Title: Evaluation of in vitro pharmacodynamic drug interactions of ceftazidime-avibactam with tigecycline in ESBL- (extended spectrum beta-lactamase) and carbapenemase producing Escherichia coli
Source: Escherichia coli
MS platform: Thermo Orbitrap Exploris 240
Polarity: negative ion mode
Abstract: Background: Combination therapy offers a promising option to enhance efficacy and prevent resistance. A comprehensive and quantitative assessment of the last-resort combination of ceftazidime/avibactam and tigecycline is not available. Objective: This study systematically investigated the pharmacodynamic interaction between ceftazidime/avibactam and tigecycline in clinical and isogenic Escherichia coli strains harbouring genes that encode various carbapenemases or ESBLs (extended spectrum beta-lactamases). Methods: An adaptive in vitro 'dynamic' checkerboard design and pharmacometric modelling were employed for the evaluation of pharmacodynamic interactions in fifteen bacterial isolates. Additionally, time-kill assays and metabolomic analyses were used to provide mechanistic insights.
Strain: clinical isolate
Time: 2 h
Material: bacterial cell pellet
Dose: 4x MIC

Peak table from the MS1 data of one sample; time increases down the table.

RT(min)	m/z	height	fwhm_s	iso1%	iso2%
13.99	411.150	1.0e6	10	-	-
13.99	445.088	6.1e5	6	15	41
13.99	779.342	5.8e5	6	35	10
13.99	371.158	6.9e4	6	-	-
13.99	115.040	6.7e4	24	-	-
14.00	505.988	4.9e5	9	-	-
14.00	427.124	4.8e5	9	23	8
14.00	801.324	2.3e5	7	-	-
14.01	83.025	4.5e5	26	-	-
14.01	119.017	2.3e5	76	-	-
14.01	115.004	1.9e5	54	-	-
14.01	389.276	1.8e5	6	21	-
14.01	389.067	1.6e5	2	-	-
14.01	389.142	7.7e4	7	-	-
14.01	61.021	6.7e4	3	-	-
14.02	205.035	2.6e5	10	-	-
14.02	314.966	9.9e4	8	-	-
14.02	263.475	6.6e4	9	-	-
14.03	236.988	4.5e5	8	-	-
14.03	341.147	2.2e5	5	16	-
14.03	344.147	1.0e5	7	-	-
14.03	279.035	8.6e4	4	-	-
14.04	134.018	1.7e5	18	-	-
14.04	133.992	9.0e4	17	-	-
14.04	71.014	8.2e4	16	-	-
14.05	155.002	7.1e5	16	-	-
14.05	134.895	4.7e5	4	-	-
14.05	433.132	1.4e5	8	17	-
14.05	449.106	1.3e5	7	20	-
14.05	531.109	6.7e4	6	-	-
14.06	136.892	1.5e5	13	-	-
14.06	598.658	8.7e4	8	43	-
14.07	194.906	1.7e6	12	-	-
14.07	195.906	2.3e5	12	-	-
14.07	192.911	8.8e4	11	-	-
14.07	247.990	6.3e4	38	-	-
14.08	61.018	1.9e6	3	-	-
14.09	179.038	1.5e5	4	-	-
14.10	61.018	2.1e6	7	-	-
14.10	314.930	8.1e4	12	-	-
14.11	208.935	4.7e5	11	-	-
14.11	116.929	4.2e5	14	-	-
14.11	313.931	2.7e5	10	-	-
14.11	210.932	1.8e5	11	-	-
14.11	286.912	1.8e5	10	-	-
14.11	273.883	7.0e4	11	-	-
14.12	272.883	3.1e5	11	-	-
14.12	288.909	6.7e4	9	-	-
14.13	402.011	8.1e4	9	15	-
14.14	134.895	4.3e5	10	-	-
14.14	275.089	6.5e4	8	-	-
14.15	60.018	9.1e4	6	-	-
14.18	61.018	1.9e6	6	-	-
14.18	146.966	4.7e5	10	-	-
14.20	173.104	2.5e5	2	-	-
14.21	604.070	6.6e4	6	-	-
14.22	620.053	2.1e5	6	21	5
14.23	61.018	2.1e6	4	-	-
14.23	83.025	4.2e5	2	-	-
14.23	65.015	2.1e5	4	-	-
14.23	106.041	2.0e5	2	-	-
14.23	91.030	1.1e5	58	-	-
14.23	337.078	6.3e4	4	-	-
14.26	255.108	7.8e4	16	-	-
14.27	381.239	2.3e5	9	-	-
14.27	397.213	9.3e4	10	-	-
14.28	178.121	5.9e5	8	-	-
14.28	261.128	3.6e5	15	-	-
14.28	359.257	1.9e5	7	-	-
14.28	180.122	1.7e5	9	-	-
14.28	533.368	1.2e5	6	-	-
14.28	277.101	1.1e5	14	-	-
14.28	375.219	9.6e4	10	-	-
14.28	395.233	9.5e4	9	-	-
14.28	569.345	7.3e4	7	-	-
14.29	136.099	6.9e5	6	-	-
14.29	184.986	4.0e5	26	4	-
14.29	162.098	2.3e5	9	-	-
14.29	131.083	1.8e5	9	-	-
14.29	539.388	1.5e5	7	-	-
14.29	353.237	8.0e4	7	-	-
14.30	742.068	7.8e5	6	23	7
14.30	83.025	4.0e5	13	-	-
14.30	65.015	1.6e5	18	-	-
14.30	575.365	1.1e5	8	-	-
14.31	136.099	6.3e5	9	-	-
14.31	620.020	6.7e4	6	21	-
14.32	61.018	2.1e6	9	-	-
14.32	155.002	6.6e5	4	-	-
14.32	179.121	9.1e4	3	-	-
14.32	215.101	6.6e4	11	-	-
14.33	160.082	9.2e4	13	-	-
14.34	61.018	2.0e6	3	-	-
14.37	264.102	7.6e4	14	-	-
14.38	61.018	2.0e6	3	-	-
14.38	156.991	3.9e5	56	-	-
14.38	179.038	1.7e5	43	-	-
14.39	155.002	7.1e5	6	-	-
14.39	237.083	1.1e5	16	-	-
14.39	68.014	9.9e4	86	-	-
14.41	61.018	2.0e6	3	-	-
14.41	141.017	1.9e6	12	-	-
14.41	146.966	6.4e5	8	-	-
14.44	61.018	1.9e6	6	-	-
14.45	146.966	6.9e5	7	-	-
14.50	444.056	8.8e4	21	-	-
14.50	60.018	8.5e4	4	-	-
14.52	141.017	1.9e6	8	-	-
14.52	73.030	4.6e5	4	-	-
14.52	60.018	7.2e4	4	-	-
14.56	78.959	3.3e5	4	-	-
14.56	611.144	1.7e5	7	28	10
14.57	134.895	3.7e5	9	-	-
14.57	184.986	2.7e5	32	-	-
14.57	305.069	2.1e5	6	20	-
14.58	116.929	3.9e5	3	-	-
14.59	194.906	2.1e6	10	-	-
14.59	195.906	3.0e5	10	-	-
14.59	273.883	7.4e4	14	17	-
14.59	244.952	6.8e4	4	-	-
14.60	141.017	1.9e6	19	-	-
14.60	166.975	6.6e5	7	3	-
14.60	78.959	4.7e5	4	-	-
14.60	151.118	2.5e5	2	-	-
14.60	191.020	1.9e5	6	9	-
14.60	205.035	1.1e5	7	-	-
14.60	192.911	1.0e5	9	-	-
14.61	65.015	1.9e5	11	-	-
14.62	83.025	4.4e5	37	-	-
14.62	106.041	1.8e5	5	-	-
14.62	136.892	1.2e5	19	-	-
14.63	61.018	1.9e6	4	-	-
14.63	482.961	9.2e4	12	10	-
14.63	442.017	9.0e4	10	13	-
14.64	73.030	4.6e5	13	-	-
14.65	61.018	2.0e6	6	-	-
14.66	246.062	8.9e4	7	-	-
14.68	249.095	1.1e5	11	-	-
14.68	346.027	7.0e4	74	-	-
14.70	172.958	5.8e5	38	-	-
14.70	325.226	8.7e4	8	-	-
14.71	233.122	3.4e5	11	-	-
14.71	325.084	1.8e5	8	12	13
14.71	236.096	1.3e5	8	-	-
14.71	209.077	1.2e5	11	-	-
14.72	150.115	2.1e5	7	-	-
14.72	145.098	1.2e5	9	-	-
14.73	61.018	2.0e6	4	-	-
14.77	89.024	3.5e5	45	-	-
14.80	73.030	4.7e5	18	-	-
14.82	61.018	2.0e6	8	-	-
14.83	278.001	2.0e5	245	-	-
14.83	630.104	9.0e4	7	53	-
14.84	579.027	4.5e5	6	16	5
14.84	402.995	1.5e5	7	12	-
14.84	601.009	7.3e4	7	26	-
14.85	289.010	1.0e5	6	-	-
14.91	61.018	2.0e6	3	-	-
14.92	146.966	8.9e5	22	-	-
15.00	61.018	1.9e6	4	-	-
15.00	119.017	2.1e5	6	-	-
15.01	141.017	1.8e6	3	-	-
15.02	133.014	1.4e6	17	-	-
15.02	146.966	8.6e5	12	-	-
15.03	61.018	1.9e6	4	-	-
15.05	156.991	3.8e5	16	-	-
15.06	65.015	1.8e5	23	-	-
15.06	91.030	7.2e4	13	-	-
15.10	141.017	1.8e6	9	-	-
15.11	73.030	4.3e5	4	-	-
15.13	65.015	1.5e5	2	-	-
15.17	61.018	1.9e6	9	-	-
15.17	595.663	4.2e5	7	51	-
15.17	65.015	1.6e5	4	-	-
15.20	155.002	7.5e5	60	-	-
15.23	119.017	2.0e5	42	-	-
15.24	146.966	7.8e5	13	-	-
15.24	73.030	4.4e5	6	-	-
15.24	116.973	7.2e4	67	-	-
15.26	65.015	1.6e5	7	-	-
15.26	91.030	7.5e4	6	-	-
15.29	61.018	1.9e6	3	-	-
15.31	141.017	1.7e6	2	-	-
15.33	61.018	2.0e6	6	-	-
15.33	91.030	7.5e4	6	-	-
15.39	73.030	4.6e5	23	-	-
15.40	61.018	1.9e6	3	-	-
15.41	116.929	3.9e5	16	-	-
15.42	141.017	1.7e6	11	-	-
15.44	65.015	1.7e5	36	-	-
15.44	449.576	1.2e5	11	35	-
15.44	160.893	1.1e5	12	-	-
15.44	239.872	9.1e4	11	-	-
15.46	61.018	1.9e6	4	-	-
15.46	240.871	2.2e5	13	-	-
15.47	162.894	1.9e5	12	-	-
15.47	179.038	1.6e5	35	-	-
15.47	159.894	1.0e5	6	-	-
15.47	242.873	9.2e4	11	-	-
15.47	164.896	7.3e4	12	-	-
15.48	61.018	2.0e6	3	-	-
15.48	238.870	1.7e5	13	-	-
15.48	237.871	1.6e5	12	-	-
15.48	234.872	1.4e5	12	-	-
15.48	156.895	9.3e4	12	-	-
15.49	132.868	1.4e5	22	-	-
15.49	106.041	1.1e5	4	-	-
15.49	236.871	8.8e4	11	-	-
15.49	161.894	6.2e4	11	-	-
15.50	159.894	1.2e5	6	-	-
15.50	68.014	1.1e5	16	-	-
15.51	61.018	2.0e6	3	-	-
15.52	156.991	3.3e5	5	-	-
15.53	137.105	1.2e5	185	-	-
15.55	91.030	8.8e4	38	-	-
15.58	61.018	1.9e6	3	-	-
15.59	133.014	1.0e6	8	-	-
15.59	89.024	3.7e5	37	-	-
15.62	61.018	1.9e6	4	-	-
15.68	133.014	1.2e6	5	-	-
15.68	382.551	1.4e5	30	-	-
15.69	61.018	1.9e6	9	-	-
15.73	432.559	1.8e5	21	-	-
15.74	116.929	3.9e5	7	-	-
15.76	141.017	1.8e6	17	-	-
15.76	73.030	4.7e5	4	-	-
15.78	61.018	1.7e6	3	-	-
15.78	133.014	1.2e6	5	-	-
15.80	61.018	1.9e6	2	-	-
15.81	156.991	3.7e5	77	-	-
15.82	73.030	4.2e5	3	-	-
15.84	172.958	6.2e5	4	-	-
15.85	116.929	3.4e5	4	-	-
15.86	61.018	1.9e6	8	-	-
15.91	73.030	4.4e5	11	-	-
15.92	61.018	1.9e6	5	-	-
15.93	116.929	3.7e5	4	-	-
15.98	60.017	2.3e6	3	-	-
15.99	141.017	1.8e6	14	-	-
15.99	179.038	1.5e5	16	-	-
16.00	134.866	6.9e4	15	-	-
16.01	133.014	1.4e6	3	-	-
16.01	132.868	2.3e5	16	-	-
16.03	61.018	1.9e6	4	-	-
16.03	65.015	1.7e5	19	-	-
16.04	172.958	6.7e5	12	-	-
16.04	73.030	4.0e5	2	-	-
16.05	61.018	1.9e6	5	-	-
16.06	728.228	7.3e4	7	31	-
16.07	363.611	8.4e4	9	34	-
16.08	73.030	4.3e5	6	-	-
16.09	61.018	1.9e6	2	-	-
16.11	61.018	1.8e6	3	-	-
16.11	172.958	6.5e5	5	-	-
16.13	61.018	1.8e6	3	-	-
16.14	141.017	1.7e6	9	-	-
16.14	125.900	6.5e4	124	-	-
16.17	61.018	1.9e6	6	-	-
16.17	133.014	1.5e6	10	-	-
16.18	116.973	7.4e4	151	-	-
16.19	116.929	4.3e5	3	-	-
16.19	73.030	4.2e5	15	-	-
16.25	194.906	1.9e6	38	-	-
16.25	133.014	1.6e6	4	-	-
16.25	172.958	6.7e5	8	-	-
16.27	166.984	2.1e5	77	-	-
16.29	89.024	4.0e5	47	-	-
16.29	96.970	2.0e5	29	-	-
16.29	230.530	9.0e4	11	20	-
16.31	250.982	3.4e5	170	-	-
16.32	61.018	1.9e6	4	-	-
16.32	119.017	2.0e5	46	-	-
16.33	252.979	1.4e5	173	-	-
16.34	133.014	1.7e6	4	-	-
16.34	205.035	9.1e4	52	-	-
16.36	61.018	2.0e6	4	-	-
16.36	210.932	3.3e5	205	-	-
16.36	288.909	1.8e5	140	-	-
16.37	208.935	8.6e5	199	-	-
16.39	60.017	9.0e4	4	-	-
16.41	172.958	7.3e5	10	-	-
16.42	73.030	4.3e5	5	-	-
16.42	535.084	1.3e5	22	23	-
16.44	61.018	1.9e6	4	-	-
16.44	286.912	4.3e5	147	-	-
16.44	287.912	6.3e4	139	-	-
16.45	60.020	8.3e4	7	-	-
16.48	146.966	2.6e5	12	-	-
16.48	191.020	1.4e5	69	-	-
16.49	96.970	1.8e5	89	-	-
16.50	61.018	1.9e6	2	-	-
16.53	61.018	1.9e6	6	-	-
16.53	116.929	5.9e5	11	-	-
16.54	91.030	8.3e4	32	-	-
16.55	65.015	2.1e5	19	-	-
16.57	133.014	1.3e6	3	-	-
16.58	155.002	9.2e5	82	-	-
16.58	179.038	1.6e5	30	-	-
16.58	91.030	9.4e4	15	-	-
16.59	172.958	8.5e5	11	-	-
16.59	73.030	4.5e5	9	-	-
16.60	355.978	1.1e5	207	22	-
16.61	166.984	2.1e5	27	-	-
16.62	116.929	6.6e5	6	-	-
16.62	83.025	5.0e5	27	-	-
16.62	313.931	3.8e5	198	-	-
16.62	65.015	2.4e5	5	-	-
16.62	106.041	2.2e5	5	-	-
16.62	209.934	8.5e4	174	-	-
16.64	273.883	1.3e5	80	-	-
16.64	237.953	7.3e4	71	-	-
16.66	272.883	6.2e5	103	-	-
16.66	391.909	8.5e4	145	-	-
16.68	314.931	1.3e5	149	-	-
16.69	61.018	1.9e6	16	-	-
16.70	65.015	1.9e5	6	-	-
16.70	179.038	1.6e5	12	-	-
16.71	172.958	8.4e5	3	-	-
16.71	116.929	6.9e5	5	-	-
16.72	146.966	2.5e5	11	-	-
16.74	350.861	1.0e5	89	-	-
16.77	172.958	8.4e5	3	-	-
16.82	61.018	1.8e6	3	-	-
16.83	156.991	2.8e5	7	-	-
16.84	60.020	7.2e4	12	-	-
16.87	155.002	8.9e5	6	-	-
16.88	116.929	6.6e5	7	-	-
16.88	146.966	2.7e5	18	-	-
16.88	119.017	2.2e5	64	-	-
16.89	83.025	5.0e5	14	-	-
16.92	60.017	2.3e6	5	-	-
16.92	156.991	2.9e5	6	-	-
16.93	61.018	1.9e6	2	-	-
16.93	155.002	9.1e5	3	-	-
16.93	83.025	5.4e5	3	-	-
16.93	65.015	2.8e5	6	-	-
16.94	91.030	9.4e4	16	-	-
16.96	61.018	1.9e6	2	-	-
16.97	116.929	6.0e5	4	-	-
16.99	65.015	1.9e5	4	-	-
17.01	75.009	7.9e4	82	-	-
17.03	61.018	1.9e6	6	-	-
17.04	172.958	9.0e5	16	-	-
17.05	116.929	6.0e5	3	-	-
17.06	83.025	4.9e5	4	-	-
17.06	156.991	3.0e5	8	-	-
17.06	173.958	1.0e5	115	-	-
17.07	73.030	4.8e5	31	-	-
17.07	65.015	2.2e5	3	-	-
17.07	328.959	8.1e4	149	-	-
17.08	61.018	1.9e6	6	-	-
17.09	106.041	2.4e5	6	6	-
17.12	155.002	9.0e5	16	-	-
17.12	83.025	4.3e5	6	-	-
17.13	61.018	1.9e6	2	-	-
17.13	179.038	1.6e5	19	-	-
17.14	133.014	8.6e5	6	-	-
17.20	133.014	8.4e5	3	-	-
17.20	179.038	1.6e5	6	-	-
17.20	174.955	6.8e4	122	-	-
17.21	61.018	1.9e6	5	-	-
17.21	89.024	4.0e5	58	-	-
17.21	227.005	6.3e4	148	-	-
17.25	133.014	8.1e5	6	-	-
17.27	179.038	1.5e5	5	-	-
17.28	106.041	2.5e5	5	-	-
17.32	61.018	1.9e6	8	-	-
17.32	155.002	9.1e5	13	-	-
17.32	83.025	5.1e5	9	-	-
17.33	60.017	2.3e6	3	-	-
17.33	141.017	1.4e6	11	-	-
17.33	116.929	4.7e5	4	-	-
17.33	91.030	1.0e5	33	-	-
17.36	156.991	2.9e5	22	-	-
17.37	61.018	1.9e6	4	-	-
17.38	179.038	1.6e5	13	-	-
17.38	310.902	6.5e4	105	-	-
17.39	65.015	2.1e5	6	-	-
17.41	141.017	1.4e6	7	-	-
17.41	133.014	7.6e5	11	-	-
17.42	73.030	4.6e5	9	-	-
17.43	172.958	9.8e5	24	-	-
17.46	65.015	2.2e5	12	-	-
17.46	191.020	6.7e4	29	-	-
17.46	232.979	6.2e4	116	-	-
17.50	61.018	1.9e6	5	-	-
17.52	61.018	1.8e6	2	-	-
17.52	155.002	8.7e5	4	-	-
17.52	203.023	1.3e5	64	-	-
17.56	172.958	9.7e5	28	-	-
17.56	83.025	4.2e5	3	-	-
17.58	220.971	9.8e4	149	-	-
17.60	166.984	2.4e5	94	-	-
17.60	179.038	1.4e5	6	-	-
17.60	60.019	8.4e4	6	-	-
17.61	187.010	6.2e4	48	-	-
17.62	61.018	1.9e6	3	-	-
17.62	232.925	3.0e5	153	-	-
17.62	61.988	1.0e5	2	-	-
17.64	61.018	2.0e6	2	-	-
